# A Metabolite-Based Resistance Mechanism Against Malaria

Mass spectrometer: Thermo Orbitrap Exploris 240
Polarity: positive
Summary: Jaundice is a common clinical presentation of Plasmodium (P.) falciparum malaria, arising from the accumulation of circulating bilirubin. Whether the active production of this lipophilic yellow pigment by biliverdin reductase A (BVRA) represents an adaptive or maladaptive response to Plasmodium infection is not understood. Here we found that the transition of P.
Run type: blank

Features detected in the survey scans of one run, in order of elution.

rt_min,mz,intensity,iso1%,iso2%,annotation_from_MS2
16.15,194.1171,3.7e5,-,-,
16.19,186.9805,2.8e5,-,-,
16.22,841.2771,1.6e5,-,-,
16.24,890.7635,1.4e5,-,-,
16.28,74.0962,6.0e6,-,-,
16.28,185.9830,1.3e6,-,-,
16.35,841.3327,1.3e5,-,-,
16.39,144.9565,2.0e5,-,-,
16.45,74.0963,5.5e6,-,-,
16.50,74.0962,6.0e6,-,-,
16.51,184.9851,6.6e5,-,-,
16.55,74.0962,5.8e6,-,-,
16.56,194.1171,3.5e5,-,-,
16.58,90.0547,1.8e5,-,-,C3H8NO2+
16.62,100.1118,1.7e5,-,-,C6H14N+
16.62,797.1057,1.3e5,-,-,
16.64,74.0962,5.5e6,-,-,
16.68,194.1171,3.4e5,-,-,
16.72,151.0349,4.5e5,6,-,
16.75,194.1171,3.6e5,-,-,
16.76,841.3887,1.3e5,-,-,
16.79,83.0601,1.7e5,-,-,C4H7N2+
16.90,74.0962,6.0e6,-,-,
16.95,194.1171,3.7e5,-,-,
16.96,74.0962,5.9e6,-,-,
17.03,74.0963,5.7e6,-,-,
17.06,74.0962,5.7e6,-,-,
17.14,185.9830,1.1e6,-,-,
17.21,74.0971,1.7e5,-,-,
17.24,194.1171,3.9e5,-,-,
17.26,74.0962,6.5e6,-,-,
17.35,194.1171,3.8e5,-,-,
17.38,74.0962,7.6e6,-,-,
17.38,88.0754,2.5e5,-,-,C4H10NO+
17.44,194.1172,3.4e5,-,-,
17.49,102.1274,1.9e5,-,-,C6H16N+
17.50,74.0963,1.0e7,0,-,
17.50,111.0914,6.7e5,-,-,C6H11N2+
17.50,113.1070,3.4e5,-,-,C6H13N2+
17.52,115.1227,3.5e5,-,-,C6H15N2+
17.58,74.0963,1.1e7,4,-,
17.58,102.1275,2.1e5,-,-,C6H16N+
17.60,115.1227,3.7e5,7,-,C6H15N2+
17.61,74.0963,1.0e7,5,-,
17.63,194.1172,2.7e5,-,-,
17.66,185.9830,7.2e5,-,-,
17.66,111.0914,6.3e5,-,-,C6H11N2+
17.66,113.1071,3.2e5,-,-,C6H13N2+
17.66,167.1540,1.3e5,11,-,
17.67,74.0963,1.0e7,0,-,
17.67,115.1227,4.1e5,-,-,C6H15N2+
17.72,74.0963,8.8e6,-,-,
17.80,194.1171,2.4e5,-,-,
17.90,74.0963,6.0e6,-,-,
17.98,74.0962,5.2e6,-,-,
18.03,194.1171,1.8e5,-,-,
18.04,85.0758,2.9e5,-,-,
18.04,98.0710,1.5e5,-,-,
18.09,74.0962,5.5e6,-,-,
18.14,171.1488,2.6e5,-,-,C9H18N2O [M+H]+
18.26,85.0758,3.8e5,-,-,
18.26,98.0710,2.8e5,-,-,
18.31,124.0866,1.5e5,-,-,
18.34,74.0962,4.9e6,-,-,
18.37,74.0962,4.9e6,-,-,
18.37,98.0710,1.5e5,-,-,
18.49,98.0710,4.0e5,-,-,
18.49,124.0866,1.5e5,-,-,C6H10N3+
18.52,74.0962,5.2e6,-,-,
18.55,74.0963,5.5e6,-,-,
18.59,74.0962,5.6e6,-,-,
18.60,98.0710,3.0e5,-,-,C4H8N3+
18.68,74.0963,4.7e6,-,-,
18.72,74.0962,5.1e6,-,-,
18.72,98.0710,2.9e5,-,-,C4H8N3+
18.74,85.0757,1.5e6,4,-,
18.74,87.0914,1.6e5,-,-,
18.74,131.0811,1.5e5,-,-,
18.85,74.0962,4.6e6,-,-,
18.86,76.0391,2.7e5,3,-,
18.91,60.0442,3.5e5,-,-,
18.99,85.0758,5.7e5,-,-,
19.02,74.0963,4.0e6,-,-,
19.13,98.0710,5.6e5,5,-,
19.13,124.0866,2.2e5,-,-,
19.13,131.0812,1.6e5,-,-,
19.13,87.0914,1.5e5,-,-,
19.13,128.1179,1.4e5,-,-,
19.16,85.0758,7.8e5,9,-,C4H9N2+
19.22,74.0962,4.4e6,-,-,
19.34,98.0710,2.8e5,-,-,
19.37,74.0962,4.5e6,-,-,
19.45,74.0962,3.9e6,-,-,
19.53,98.0710,2.4e5,-,-,
19.53,124.0866,1.5e5,-,-,
19.54,74.0963,4.0e6,-,-,
19.60,85.0758,8.9e5,6,-,
19.62,98.0710,3.0e5,-,-,
19.64,85.0758,1.1e6,5,-,
19.74,74.0963,3.6e6,-,-,
19.85,74.0962,3.6e6,-,-,
19.85,194.1171,1.3e5,-,-,
19.90,60.0442,5.6e5,-,-,
19.90,98.0710,3.8e5,-,-,
19.90,124.0866,1.5e5,-,-,
19.90,128.1179,1.3e5,-,-,
19.96,74.0962,3.1e6,-,-,
